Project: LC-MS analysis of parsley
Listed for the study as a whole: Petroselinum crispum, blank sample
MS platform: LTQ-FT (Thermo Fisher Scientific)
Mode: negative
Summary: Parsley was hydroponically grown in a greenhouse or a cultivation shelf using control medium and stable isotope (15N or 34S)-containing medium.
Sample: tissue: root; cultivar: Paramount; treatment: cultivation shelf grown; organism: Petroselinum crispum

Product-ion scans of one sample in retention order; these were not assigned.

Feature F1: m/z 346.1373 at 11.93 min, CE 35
96.9186 2
126.9382 14
127.9414 1
145.0426 100
217.9915 3
285.0569 1
310.2043 12
311.1510 14
312.1905 4
328.1997 11
329.1944 8

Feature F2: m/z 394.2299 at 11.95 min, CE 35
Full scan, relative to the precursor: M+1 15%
127.0321 7
127.9428 2
145.0573 100

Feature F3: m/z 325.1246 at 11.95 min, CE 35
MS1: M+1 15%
100.8588 1
127.0642 9
127.9042 1
145.0430 100
183.1417 4
193.0805 53
247.1432 6
252.8062 2
265.1266 27
306.9770 1

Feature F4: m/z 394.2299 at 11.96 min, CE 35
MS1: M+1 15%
126.9988 2
128.0012 19
144.9408 100
146.0076 69
185.1470 6
202.8202 2
229.0871 3
259.1734 6
297.1030 2
376.9597 14

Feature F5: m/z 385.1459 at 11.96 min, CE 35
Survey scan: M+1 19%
113.1153 2
118.8781 3
126.9104 2
130.8771 1
144.9506 2
148.9875 19
179.0865 2
221.0732 4
238.9908 100
282.0880 2
367.0104 3

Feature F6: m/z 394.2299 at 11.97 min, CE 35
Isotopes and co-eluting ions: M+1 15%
128.1314 2
144.9584 87
145.9749 100
214.9906 4
259.2143 3
305.3777 3
333.0974 5
341.0886 4
352.3688 4
377.1861 31

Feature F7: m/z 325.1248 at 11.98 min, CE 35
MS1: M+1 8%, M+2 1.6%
127.0439 10
145.0455 100
149.1954 1
171.0153 2
179.2271 2
183.1405 2
192.9635 38
227.2343 3
246.9264 2
265.0563 20
307.1610 3

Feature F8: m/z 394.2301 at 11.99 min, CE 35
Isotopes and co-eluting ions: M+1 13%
128.0553 12
144.9733 8
146.0162 95
197.0063 18
258.9460 27
266.8548 19
280.1815 12
351.2844 32
377.0533 100

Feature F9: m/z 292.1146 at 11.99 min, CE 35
127.1047 5
128.0598 21
145.0579 100
146.1000 34
231.9294 6
242.2677 6
262.3258 3
265.2607 3

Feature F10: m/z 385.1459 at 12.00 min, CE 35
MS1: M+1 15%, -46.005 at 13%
118.9715 2
131.1024 2
144.9595 4
148.9823 14
178.9157 2
208.9532 1
220.9816 3
239.0685 100
339.1636 2
367.1149 4

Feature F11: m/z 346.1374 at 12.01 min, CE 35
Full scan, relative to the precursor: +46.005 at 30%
144.9606 11
200.0714 2
214.1855 2
218.0331 3
228.1914 2
245.2310 1
285.0885 2
302.0487 3
310.1375 55
311.0925 100
328.0567 51
329.2194 13

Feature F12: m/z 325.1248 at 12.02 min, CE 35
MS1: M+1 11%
126.9070 9
128.0722 3
144.9838 100
192.9065 8
265.0107 6

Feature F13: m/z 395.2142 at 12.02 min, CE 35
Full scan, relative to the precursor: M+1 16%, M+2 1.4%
127.9724 13
146.0466 56
169.0084 5
249.0603 16
259.1016 5
274.0194 7
275.0318 14
303.3287 5
323.1389 9
377.1109 100
377.8456 23

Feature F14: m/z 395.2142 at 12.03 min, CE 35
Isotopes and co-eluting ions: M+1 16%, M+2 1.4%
127.8819 5
129.0786 4
145.9592 100
146.9291 2
378.0237 18

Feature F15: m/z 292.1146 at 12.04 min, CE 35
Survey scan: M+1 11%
88.9515 13
111.0441 7
117.9856 34
144.8877 8
146.0936 42
176.0539 35
242.0077 100
248.1897 54

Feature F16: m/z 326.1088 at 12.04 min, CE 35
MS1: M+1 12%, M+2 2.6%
130.8951 59
141.8693 28
146.1501 24
183.0079 78
251.0092 100
266.3043 21

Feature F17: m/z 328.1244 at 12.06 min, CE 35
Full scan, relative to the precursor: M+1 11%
145.1034 40
145.9721 100
158.9898 31
181.2083 4
268.1273 13
284.2143 9
310.0486 13
311.0318 4

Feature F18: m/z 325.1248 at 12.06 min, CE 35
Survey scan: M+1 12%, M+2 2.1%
108.9747 1
127.0013 6
127.9454 2
144.9893 100

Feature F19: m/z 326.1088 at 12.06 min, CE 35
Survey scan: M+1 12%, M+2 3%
146.0119 36
183.0879 100
187.2224 15
193.1751 36
193.9972 28
199.1422 12
200.1756 22
250.9300 66
266.3004 31
308.2771 47
309.0638 82

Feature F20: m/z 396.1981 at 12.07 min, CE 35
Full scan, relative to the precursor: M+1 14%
128.0523 4
146.0332 100
147.1950 2
256.2276 4
260.1595 3
297.9140 12
306.0218 15
325.1702 4
378.2467 37

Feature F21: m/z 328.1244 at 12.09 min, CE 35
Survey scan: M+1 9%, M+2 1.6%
127.0358 2
127.9465 8
145.0227 25
145.9993 100

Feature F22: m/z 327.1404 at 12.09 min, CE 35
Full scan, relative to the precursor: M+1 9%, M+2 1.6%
109.0122 1
127.0669 6
128.0556 1
145.0113 100

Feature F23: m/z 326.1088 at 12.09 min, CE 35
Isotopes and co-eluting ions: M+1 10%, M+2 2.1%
142.0738 15
183.0274 100
184.0014 70
187.1058 14
198.1642 14
241.0163 8
307.0600 11
308.0894 12

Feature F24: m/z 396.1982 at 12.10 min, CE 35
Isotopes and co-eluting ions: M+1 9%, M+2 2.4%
242.0924 20
258.0511 7
260.0678 65
288.0627 21
298.0067 46
306.0288 92
334.1477 14
377.7917 100
378.4523 12

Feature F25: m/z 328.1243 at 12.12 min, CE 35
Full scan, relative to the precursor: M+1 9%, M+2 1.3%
102.0762 1
127.0500 1
128.0410 8
145.1505 19
146.0127 100

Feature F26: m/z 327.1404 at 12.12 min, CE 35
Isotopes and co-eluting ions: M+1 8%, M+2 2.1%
127.0041 6
144.9705 100

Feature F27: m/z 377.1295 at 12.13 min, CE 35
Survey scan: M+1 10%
129.0524 2
179.1122 4
192.9844 1
195.0800 100
221.0977 1
288.2359 2
305.0189 2
341.1858 3
359.2311 2

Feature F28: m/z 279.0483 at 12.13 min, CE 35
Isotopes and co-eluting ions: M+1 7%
78.8994 2
96.8656 100

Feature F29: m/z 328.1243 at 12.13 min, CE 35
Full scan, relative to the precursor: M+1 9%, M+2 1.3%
109.0188 2
126.8855 10
127.8683 9
129.0009 5
144.9706 100
146.0025 56
147.0722 60
192.9562 3
311.0896 10

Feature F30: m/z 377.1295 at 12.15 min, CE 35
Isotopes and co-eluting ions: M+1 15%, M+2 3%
165.1085 1
177.0556 2
179.0461 5
193.1276 2
195.0102 100
274.1531 1
288.1398 2
359.1028 12

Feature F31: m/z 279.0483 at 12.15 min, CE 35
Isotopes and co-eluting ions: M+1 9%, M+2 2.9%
78.8197 2
96.8619 100

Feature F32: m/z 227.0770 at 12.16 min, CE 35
180.9809 100

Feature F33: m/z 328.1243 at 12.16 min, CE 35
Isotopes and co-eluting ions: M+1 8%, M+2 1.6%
127.1450 10
127.9527 8
129.0298 2
144.9854 100
146.0131 47
147.1049 51
154.9681 2
192.9662 3
256.9634 2
311.1340 5

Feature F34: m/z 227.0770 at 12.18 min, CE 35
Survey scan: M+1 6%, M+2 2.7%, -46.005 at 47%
181.0125 100

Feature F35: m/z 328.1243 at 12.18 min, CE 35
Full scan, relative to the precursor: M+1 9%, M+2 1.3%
126.9476 6
127.9470 5
129.0253 3
145.0305 100
146.0380 55
147.0395 60
183.1141 1
209.1616 1
241.2192 1
256.8690 2
285.2146 1
311.0933 4

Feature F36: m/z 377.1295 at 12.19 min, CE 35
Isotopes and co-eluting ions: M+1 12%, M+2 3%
178.9939 10
193.2347 1
194.9899 100
199.0798 1
288.2287 2
305.2747 6
323.2857 2
340.9943 1
359.2129 9

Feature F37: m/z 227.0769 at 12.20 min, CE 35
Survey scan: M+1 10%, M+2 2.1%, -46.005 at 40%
181.0194 100

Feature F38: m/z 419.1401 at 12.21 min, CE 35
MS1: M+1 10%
147.0021 28
237.0487 100
272.8760 8
289.0008 8
329.1311 6
383.3768 11
401.0059 56

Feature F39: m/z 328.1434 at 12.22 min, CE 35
102.0356 1
127.0274 1
127.9887 8
145.0313 16
145.9442 100

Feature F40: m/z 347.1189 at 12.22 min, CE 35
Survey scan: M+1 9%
163.9651 27
165.0863 33
185.0089 9
201.0256 6
209.0665 9
211.0170 4
240.9424 4
284.2469 5
302.9313 15
310.9558 40
312.1859 27
328.1758 6
329.0331 100
330.0054 10

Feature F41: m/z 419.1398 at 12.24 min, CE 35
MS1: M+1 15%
235.1112 19
237.2507 60
268.2464 10
289.7853 10
299.2180 11
347.3689 3
382.1862 26
383.0806 7
401.3633 100

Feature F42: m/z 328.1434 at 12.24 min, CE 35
127.0561 2
127.9948 7
145.0525 24
145.9584 100

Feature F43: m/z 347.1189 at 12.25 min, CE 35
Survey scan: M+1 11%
163.9401 14
165.0686 22
181.1117 2
259.1045 3
285.2762 8
302.0616 2
303.0593 15
311.0103 32
312.1168 18
329.0071 100

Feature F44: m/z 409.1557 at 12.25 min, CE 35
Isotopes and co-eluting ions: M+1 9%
157.1131 12
184.0058 9
185.9971 100
187.1429 10
221.2482 12
247.0940 18
251.0959 7
258.9785 24
293.1452 6
311.0784 41
325.1563 8
373.2781 4
378.2650 7
390.8469 44

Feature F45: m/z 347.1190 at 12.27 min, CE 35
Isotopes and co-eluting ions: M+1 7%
147.0412 2
163.9337 15
165.0475 25
257.1030 2
259.1537 3
272.8810 1
285.1450 3
301.1137 4
301.9609 3
302.9802 12
311.1096 16
312.1655 13
328.0766 1
329.0603 100

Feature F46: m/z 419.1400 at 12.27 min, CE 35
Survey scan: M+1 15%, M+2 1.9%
175.0863 21
236.8954 33
283.1949 22
343.3031 96
365.4450 17
375.2229 28
383.0892 14
401.2809 100
402.4828 40

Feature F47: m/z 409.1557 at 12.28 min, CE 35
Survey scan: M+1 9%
184.0002 14
223.0072 9
228.9971 16
242.9776 25
259.2654 58
262.9339 29
273.1682 24
289.2974 13
311.0684 68
336.9768 31
342.9086 17
347.2095 9
364.8456 10
391.0016 100

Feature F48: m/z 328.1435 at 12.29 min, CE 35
126.9668 2
128.0520 7
145.0067 28
145.9753 100

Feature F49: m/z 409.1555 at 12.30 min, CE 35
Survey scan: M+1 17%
156.9526 21
186.1036 85
187.1149 68
250.7489 80
273.1080 19
289.0547 100
310.8432 19
366.0211 35

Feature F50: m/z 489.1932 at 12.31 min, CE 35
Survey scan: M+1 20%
145.0923 6
146.0533 2
343.1477 100

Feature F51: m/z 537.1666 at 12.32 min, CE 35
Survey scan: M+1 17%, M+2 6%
314.2245 100
447.4522 23
493.8448 67
519.4267 59

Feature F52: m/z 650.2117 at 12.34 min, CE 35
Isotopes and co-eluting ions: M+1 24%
503.2269 100
504.2833 8

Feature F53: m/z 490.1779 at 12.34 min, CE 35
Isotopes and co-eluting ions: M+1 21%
145.0082 4
145.9774 15
343.1974 100
344.1720 22

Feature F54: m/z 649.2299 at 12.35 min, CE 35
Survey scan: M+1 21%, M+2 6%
503.2175 100

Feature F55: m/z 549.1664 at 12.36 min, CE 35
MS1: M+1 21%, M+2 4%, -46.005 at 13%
503.2912 100

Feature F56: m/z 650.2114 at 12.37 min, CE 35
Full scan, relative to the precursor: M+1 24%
503.2172 100
504.2119 7

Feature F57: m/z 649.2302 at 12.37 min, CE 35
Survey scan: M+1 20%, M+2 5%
503.2545 100

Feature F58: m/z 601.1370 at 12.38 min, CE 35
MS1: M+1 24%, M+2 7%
259.0216 4
323.2686 1
421.1434 1
439.1443 16
503.2806 100
583.2702 20

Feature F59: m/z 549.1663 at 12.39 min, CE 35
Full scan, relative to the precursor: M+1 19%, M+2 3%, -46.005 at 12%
503.2510 100

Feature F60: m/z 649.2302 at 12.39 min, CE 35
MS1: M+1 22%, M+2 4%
503.2015 100

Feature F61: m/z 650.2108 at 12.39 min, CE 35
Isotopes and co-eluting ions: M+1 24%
503.2521 100
504.2367 7

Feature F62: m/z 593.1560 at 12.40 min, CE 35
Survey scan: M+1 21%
478.4634 4
503.2659 100
504.0457 1

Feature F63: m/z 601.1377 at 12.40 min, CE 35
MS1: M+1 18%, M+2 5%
221.0794 1
259.0733 4
323.2122 3
341.0563 1
420.9550 1
439.2025 15
503.2209 100
583.3295 19

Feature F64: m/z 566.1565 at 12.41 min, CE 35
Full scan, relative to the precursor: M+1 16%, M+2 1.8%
324.0375 3
404.0928 4
503.3147 100

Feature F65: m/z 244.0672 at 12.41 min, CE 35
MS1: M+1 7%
128.0551 100

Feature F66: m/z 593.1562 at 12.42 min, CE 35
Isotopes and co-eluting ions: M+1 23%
503.2413 100
504.3706 8
576.0206 6

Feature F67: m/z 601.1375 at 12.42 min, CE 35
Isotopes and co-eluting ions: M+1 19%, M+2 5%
259.0764 5
323.1563 4
439.1456 12
503.3033 100
583.1952 19

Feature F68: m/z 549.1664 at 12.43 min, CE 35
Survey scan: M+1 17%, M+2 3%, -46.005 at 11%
473.2740 7
503.2085 6
504.2802 100

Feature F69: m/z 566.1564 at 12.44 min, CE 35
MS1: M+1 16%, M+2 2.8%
322.9319 1
503.2778 100

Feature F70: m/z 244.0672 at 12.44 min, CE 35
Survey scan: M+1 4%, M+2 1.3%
146.0069 100
184.1022 43

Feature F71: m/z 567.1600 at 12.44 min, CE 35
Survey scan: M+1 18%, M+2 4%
323.2189 2
404.0240 7
405.1729 5
503.2266 69
504.2607 100

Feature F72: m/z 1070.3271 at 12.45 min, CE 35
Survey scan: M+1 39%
547.9573 100

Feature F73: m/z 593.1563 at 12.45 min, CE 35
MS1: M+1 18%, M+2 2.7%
413.2759 25
503.1690 100

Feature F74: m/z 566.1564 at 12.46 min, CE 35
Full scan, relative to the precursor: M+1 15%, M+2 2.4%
178.8435 1
322.9103 1
404.1667 12
503.3130 100

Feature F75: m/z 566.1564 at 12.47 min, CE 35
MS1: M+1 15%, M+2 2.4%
213.0143 2
384.0626 3
385.1061 1
403.7720 3
405.3276 10
503.2048 15
504.3276 100

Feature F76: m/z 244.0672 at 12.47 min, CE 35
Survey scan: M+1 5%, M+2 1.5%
154.1596 100

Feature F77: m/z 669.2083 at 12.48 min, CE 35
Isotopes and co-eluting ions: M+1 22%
325.3031 7
428.2031 16
443.4803 6
503.4066 100
623.4340 29

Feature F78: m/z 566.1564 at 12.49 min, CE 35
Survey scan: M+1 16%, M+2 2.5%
404.2494 1
404.9578 4
503.1575 22
504.3609 100

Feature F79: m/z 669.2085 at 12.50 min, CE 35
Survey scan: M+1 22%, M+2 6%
271.1321 7
280.8911 17
323.2196 13
352.9490 9
354.2999 56
443.1915 55
503.3118 100
504.5990 19
515.0860 19
567.1532 12

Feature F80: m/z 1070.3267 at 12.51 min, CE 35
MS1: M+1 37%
942.4431 100

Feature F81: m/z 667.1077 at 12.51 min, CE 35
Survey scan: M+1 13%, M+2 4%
485.3881 100
501.3812 41
531.5099 86

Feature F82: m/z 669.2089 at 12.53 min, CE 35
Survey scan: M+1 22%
327.3273 17
337.0465 13
352.9426 19
447.5094 13
503.3727 100
567.5613 11
579.3170 22

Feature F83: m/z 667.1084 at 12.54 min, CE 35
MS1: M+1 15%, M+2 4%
321.2332 100
343.0878 29

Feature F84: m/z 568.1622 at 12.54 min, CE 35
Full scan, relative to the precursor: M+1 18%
404.1866 2
405.3055 11
406.2382 4
422.1132 2
503.2002 21
504.2200 100
505.3216 62

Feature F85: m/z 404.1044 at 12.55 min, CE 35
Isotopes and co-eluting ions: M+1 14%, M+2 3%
165.0368 78
178.9224 37
237.2048 32
238.1922 16
304.8028 35
341.2656 62
385.9405 100
387.3971 13

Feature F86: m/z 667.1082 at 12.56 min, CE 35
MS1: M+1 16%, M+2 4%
579.5607 100

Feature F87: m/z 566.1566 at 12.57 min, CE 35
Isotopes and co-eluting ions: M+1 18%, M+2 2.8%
404.4782 1
405.1844 5
406.3180 3
503.5832 18
504.3280 100
505.2912 63

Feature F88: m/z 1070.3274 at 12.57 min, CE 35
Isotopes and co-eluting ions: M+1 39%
980.0769 100
1031.8201 91

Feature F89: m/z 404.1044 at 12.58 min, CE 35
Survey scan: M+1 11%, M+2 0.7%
190.1898 19
237.1107 66
238.1594 100
240.9578 17
256.9397 38
262.9624 47
302.9374 8
315.1654 42
322.7096 23
332.0726 14
369.2371 28
385.9318 36

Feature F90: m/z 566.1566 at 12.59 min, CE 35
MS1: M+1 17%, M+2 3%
324.2279 2
404.7621 1
405.3878 1
406.1790 5
470.1404 1
503.2613 14
504.3564 48
505.3685 100

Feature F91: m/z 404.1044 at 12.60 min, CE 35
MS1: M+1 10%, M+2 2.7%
163.0802 13
236.9161 9
262.8845 75
271.0393 31
386.0870 100
